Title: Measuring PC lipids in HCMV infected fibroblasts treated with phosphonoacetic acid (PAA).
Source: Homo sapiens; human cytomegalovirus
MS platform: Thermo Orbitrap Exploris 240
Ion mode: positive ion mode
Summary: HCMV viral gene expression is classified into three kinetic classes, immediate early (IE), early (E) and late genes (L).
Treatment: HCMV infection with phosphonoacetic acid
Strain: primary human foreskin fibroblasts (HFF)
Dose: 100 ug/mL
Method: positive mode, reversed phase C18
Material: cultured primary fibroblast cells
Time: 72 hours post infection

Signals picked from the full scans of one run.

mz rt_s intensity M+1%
762.6211 87 1.5e5 -
772.5317 87 1.2e5 -
752.7102 87 1.1e5 -
764.6182 87 1.1e5 -
775.4900 87 8.8e4 -
374.7351 87 7.5e4 -
258.8177 87 6.7e4 -
256.8207 88 1.5e5 -
757.6656 88 1.5e5 -
767.5763 88 1.3e5 -
254.8237 88 1.3e5 -
760.6241 88 1.3e5 -
769.5735 88 1.2e5 -
782.4424 88 1.2e5 -
765.5792 88 1.2e5 -
755.6684 88 1.1e5 -
770.5347 88 1.0e5 -
759.6625 88 1.0e5 -
780.4457 88 9.8e4 -
784.4401 88 9.6e4 -
774.5285 88 9.1e4 -
430.6967 88 9.0e4 -
750.7133 88 8.5e4 -
779.4844 88 8.3e4 -
754.7071 88 8.1e4 -
432.6938 88 8.0e4 -
747.7543 88 7.8e4 -
766.6151 88 7.5e4 -
776.5259 88 7.3e4 -
763.5827 88 7.0e4 -
314.7794 88 6.5e4 -
958.3162 88 6.5e4 -
798.4165 89 1.5e5 -
785.5474 89 1.3e5 -
780.5922 89 1.1e5 -
777.4870 89 9.5e4 -
372.7380 89 9.4e4 -
914.3346 89 8.0e4 -
768.6842 89 7.2e4 -
753.6716 89 6.7e4 -
490.6522 89 6.7e4 -
787.5447 89 6.4e4 -
858.3721 89 6.4e4 -
769.6453 89 6.2e4 -
778.5949 90 1.4e5 -
793.4615 90 1.4e5 -
781.5532 90 1.3e5 -
788.5057 90 1.3e5 -
796.4197 90 1.3e5 -
783.5505 90 1.3e5 -
786.5088 90 1.2e5 -
800.4137 90 1.1e5 -
790.5029 90 1.1e5 -
795.4578 90 1.0e5 -
791.4638 90 1.0e5 -
802.4826 90 1.0e5 -
771.6423 90 9.4e4 -
797.5270 90 9.3e4 -
775.6365 90 8.9e4 -
446.6707 90 8.7e4 -
974.2890 90 8.2e4 -
794.4228 90 8.1e4 -
504.6293 90 7.7e4 -
770.6814 90 6.9e4 -
992.2609 90 6.8e4 -
792.4998 90 6.8e4 -
1338.0151 90 6.4e4 -
782.5891 90 6.4e4 -
972.2921 90 6.3e4 -
779.5559 90 6.2e4 -
800.4850 90 6.1e4 -
799.5242 91 1.3e5 -
812.3936 91 1.2e5 -
773.6393 91 1.2e5 -
807.4378 91 1.2e5 -
801.5213 91 9.4e4 -
506.6262 91 8.8e4 -
930.3083 91 7.8e4 -
872.3493 91 7.2e4 -
802.4115 91 7.2e4 -
932.3053 91 6.7e4 -
1342.0108 91 6.6e4 -
220.1179 92 2.1e5 14
814.3905 92 1.7e5 -
816.3877 92 1.5e5 -
806.4765 92 1.0e5 -
794.5688 92 8.5e4 -
388.7121 92 8.1e4 -
990.2634 92 7.8e4 -
390.7091 92 7.7e4 -
818.3848 92 7.2e4 -
810.3966 92 6.5e4 -
1046.2254 92 6.4e4 -
976.2864 92 6.1e4 -
335.1060 93 3.5e5 18
804.4797 93 1.3e5 -
776.5981 93 1.0e5 -
792.5716 93 8.8e4 -
988.2664 93 7.9e4 -
789.6139 93 6.8e4 -
808.4740 93 6.6e4 -
791.6105 93 6.4e4 -
787.6163 93 6.3e4 -
832.3616 94 1.5e5 -
809.4350 94 1.4e5 -
811.4321 94 1.1e5 -
1355.9866 94 8.0e4 -
448.6677 94 7.8e4 -
818.4564 94 7.4e4 -
823.4117 95 9.2e4 -
964.2530 95 7.3e4 -
404.6861 95 7.0e4 -
948.2790 95 6.9e4 -
520.6031 95 6.7e4 -
834.3585 96 1.1e5 -
522.6001 96 8.1e4 -
822.4507 96 8.1e4 -
1022.2115 96 7.8e4 -
1024.2088 96 7.5e4 -
1004.2407 96 7.5e4 -
1373.9573 96 7.4e4 -
1008.2351 96 6.6e4 -
902.3006 96 6.2e4 -
1369.9640 96 6.1e4 -
906.2946 96 6.1e4 -
825.4087 97 1.2e5 -
848.3357 97 1.2e5 -
796.5662 97 8.2e4 -
1040.1827 97 7.7e4 -
580.5587 97 7.5e4 -
524.5971 97 7.4e4 -
1006.2376 97 7.2e4 -
817.4957 97 7.0e4 -
813.5008 97 6.8e4 -
1387.9336 97 6.4e4 -
830.3646 98 1.7e5 -
827.4057 98 9.6e4 -
850.3326 98 8.8e4 -
464.6416 98 6.7e4 -
962.2563 98 6.5e4 -
406.6832 98 6.4e4 -
1385.9369 98 6.4e4 -
1020.2144 98 6.1e4 -
356.2795 99 4.1e5 23
828.3677 99 1.3e5 -
215.1253 99 9.8e4 -
841.3825 99 9.3e4 -
843.3794 99 7.9e4 -
838.4249 99 6.9e4 -
536.5770 99 6.5e4 -
812.5398 99 6.2e4 -
273.1672 100 3.5e5 -
370.2951 100 2.7e5 -
846.3383 100 1.5e5 -
414.2698 100 9.5e4 -
820.4533 100 9.3e4 -
831.4724 100 7.9e4 -
860.3149 100 7.8e4 -
656.4886 100 6.3e4 -
842.3445 100 6.2e4 -
420.6598 100 6.1e4 -
429.2401 101 5.1e5 -
331.2091 101 1.8e5 -
834.4305 101 6.2e4 -
540.5714 102 7.0e4 -
836.4275 102 6.5e4 -
864.3090 103 1.3e5 -
596.5328 103 8.2e4 -
431.0947 104 3.8e5 31
844.3417 104 1.1e5 26
386.2902 104 9.8e4 -
462.6445 104 9.1e4 -
815.4982 104 8.3e4 -
233.0784 104 8.0e4 -
257.0785 104 7.4e4 -
839.3856 104 6.9e4 -
315.1778 104 6.8e4 -
654.4914 104 6.2e4 -
430.2436 105 1.5e5 -
367.1323 105 9.7e4 -
371.2986 105 6.7e4 -
1036.1887 105 6.5e4 -
239.2248 106 1.5e5 -
862.3120 106 1.0e5 -
538.5741 106 8.7e4 -
389.2510 107 1.9e5 25
405.2251 107 6.8e4 -
447.2928 108 1.7e5 27
463.2667 108 1.4e5 -
275.0891 109 6.3e4 -
261.1097 110 1.0e5 -
259.0941 110 7.0e4 -
282.1465 111 6.6e4 -
521.3085 113 7.0e4 -
295.0709 115 7.3e4 -
213.0245 116 6.0e5 -
274.2740 116 1.4e5 -
335.1852 116 1.0e5 -
343.1153 117 9.2e5 17
442.3374 117 7.0e5 27
231.0350 117 6.9e5 4
217.0194 117 5.6e5 -
319.0331 117 4.5e5 -
225.1961 117 2.8e5 -
259.1539 117 2.8e5 13
227.0401 117 2.4e5 -
277.1797 117 2.1e5 19
226.1801 117 2.0e5 -
384.2957 117 2.0e5 24
203.0038 117 1.9e5 -
309.2271 117 1.6e5 -
251.1853 117 1.2e5 -
221.1172 117 9.7e4 -
287.1489 117 9.4e4 -
322.1859 117 9.1e4 -
446.1445 117 8.5e4 -
295.1902 117 8.0e4 -
214.0896 117 7.9e4 -
421.0469 117 7.4e4 -
576.1079 117 6.5e4 -
516.1414 117 6.2e4 -
305.1594 118 7.4e5 -
329.0051 118 1.4e5 -
332.9580 118 1.2e5 -
435.3217 118 1.0e5 -
407.0312 118 8.6e4 -
318.9423 118 8.5e4 -
274.1415 118 7.6e4 -
499.0241 118 6.6e4 -
500.3792 119 9.3e5 27
245.0507 119 2.8e5 -
483.3524 119 1.2e5 -
425.0418 119 1.1e5 -
217.1072 119 9.4e4 -
450.1368 119 9.1e4 -
622.1499 119 8.9e4 -
207.1016 119 6.7e4 -
396.1173 119 6.7e4 -
321.0300 119 6.6e4 -
422.2898 119 6.4e4 -
333.0488 120 4.0e5 -
425.3108 120 2.1e5 -
429.1179 120 1.7e5 -
378.9999 120 1.6e5 -
260.9912 120 1.3e5 -
367.2690 120 1.3e5 -
275.0070 120 9.6e4 -
453.0731 120 9.5e4 -
248.9549 120 7.9e4 -
562.0925 120 7.7e4 -
218.0190 120 7.0e4 -
310.2308 120 6.9e4 -
320.0326 120 6.6e4 -
305.0174 121 4.0e5 -
364.9842 121 1.3e5 -
502.1257 121 1.2e5 -
232.9600 121 1.1e5 -
350.9687 121 9.6e4 -
277.1433 121 9.1e4 -
232.0345 121 8.5e4 -
216.9650 121 7.5e4 -
251.1641 121 6.6e4 -
485.0084 121 6.3e4 -
347.0644 122 7.2e5 17
276.9861 122 2.0e5 -
306.1628 122 1.5e5 -
346.9736 122 1.2e5 -
246.9756 122 1.2e5 -
393.0156 122 1.1e5 -
608.1344 122 1.0e5 46
439.0573 122 8.4e4 -
433.3311 122 8.3e4 -
466.1953 122 7.0e4 -
682.1169 122 6.6e4 -
365.2364 122 6.5e4 -
513.0397 122 6.3e4 -
375.0957 123 3.5e5 -
336.9530 123 7.0e4 -
291.0018 124 3.1e5 -
262.9705 124 1.4e5 -
415.2115 124 1.2e5 -
334.0487 124 7.7e4 -
306.0169 124 6.4e4 -
424.1486 125 1.1e5 24
544.1726 125 6.8e4 -
465.3767 125 6.8e4 -
602.4472 125 6.3e4 -
451.3612 126 9.2e4 -
376.0967 126 7.2e4 -
304.2998 127 4.9e5 -
406.2800 127 2.0e5 -
364.2330 127 2.0e5 -
402.1184 127 1.4e5 -
378.2486 127 1.3e5 -
506.3838 127 7.4e4 -
385.0918 128 1.2e5 -
338.3417 129 9.2e4 -
453.3361 129 8.4e4 38
305.3031 130 1.1e5 -
586.2196 130 7.0e4 -
209.1900 131 6.4e5 16
255.1590 131 6.8e4 -
530.1570 132 1.2e5 -
392.2644 133 1.0e5 -
367.2379 137 8.6e4 -
361.0801 138 2.6e5 20
618.4691 138 7.2e4 -
249.1841 139 6.9e4 -
253.1798 139 6.1e4 -
307.2478 140 2.0e5 17
599.1159 140 6.4e4 -
594.1605 141 7.2e5 31
272.1069 141 6.2e4 -
674.5049 141 6.7e5 34
324.1936 146 6.6e4 -
329.2299 146 6.1e4 -
274.0943 148 2.4e5 -
676.5109 148 6.7e4 -
636.1655 152 7.6e4 33
732.5467 157 4.1e5 37
616.1765 161 6.8e4 43
390.1700 161 6.3e4 -
389.1115 172 1.4e5 13
790.5886 173 2.0e5 -
223.0637 173 1.5e5 -
791.5918 176 8.2e4 -
225.0429 177 6.8e4 -
345.1849 183 1.3e5 -
708.4891 186 1.6e5 -
752.5155 186 1.3e5 44
796.5418 186 8.7e4 46
313.1434 188 1.6e5 35
282.2791 188 1.5e5 -
361.2221 189 6.2e5 18
462.3425 189 2.1e5 -
448.3269 189 2.1e5 23
205.0859 189 1.2e5 -
434.3112 189 1.0e5 -
267.1719 189 1.0e5 -
378.2487 189 8.8e4 -
259.1540 190 1.2e5 -
300.2896 190 8.8e4 20
399.1780 192 6.7e4 -
620.4367 194 2.0e5 35
664.4629 194 1.9e5 40
333.3346 195 7.2e4 -
383.2041 198 3.0e5 23
532.3842 199 1.4e5 -
500.3706 199 6.1e4 -
332.3312 200 2.3e5 -
576.4104 200 2.0e5 32
848.6304 200 1.1e5 -
468.3083 201 2.1e5 27
399.2507 201 1.5e5 -
420.2956 201 1.5e5 -
488.3581 206 9.7e4 -
441.3338 238 1.2e5 36
329.1594 239 7.0e4 -
513.8422 241 1.5e5 -
494.3240 245 6.3e5 28
403.2327 245 2.4e5 23
425.2146 246 2.1e5 24
241.2163 246 6.2e4 -
389.1115 247 9.1e4 -
361.2738 252 9.7e4 26
572.2039 252 6.3e4 -
568.3394 253 6.1e4 -
294.1522 254 6.3e4 -
524.2980 256 1.1e5 -
544.3396 257 2.9e5 -
524.2745 257 1.9e5 -
482.3240 257 1.0e5 -
546.2567 257 9.2e4 46
581.3083 257 8.8e4 -
502.2927 258 9.0e5 31
520.3398 258 2.4e5 -
537.3449 258 7.0e4 53
309.2059 258 6.5e4 -
526.2926 260 3.4e5 30
311.1793 261 1.6e5 -
508.3397 264 1.7e5 26
530.2875 265 1.5e5 -
374.2478 265 1.3e5 -
600.4678 265 9.3e4 45
388.2635 265 8.2e4 -
300.0611 265 7.1e4 -
337.1563 266 7.1e4 -
416.2948 267 9.7e4 -
288.9219 267 6.9e4 -
528.3084 268 3.9e5 35
760.5848 268 2.7e5 -
228.2322 268 2.2e5 17
732.5521 268 1.5e5 -
330.3367 268 1.3e5 -
556.4416 268 1.2e5 34
445.1198 268 6.5e4 -
360.3625 268 6.1e4 -
521.3427 269 8.8e4 -
570.3553 269 8.7e4 -
848.5153 269 7.4e4 -
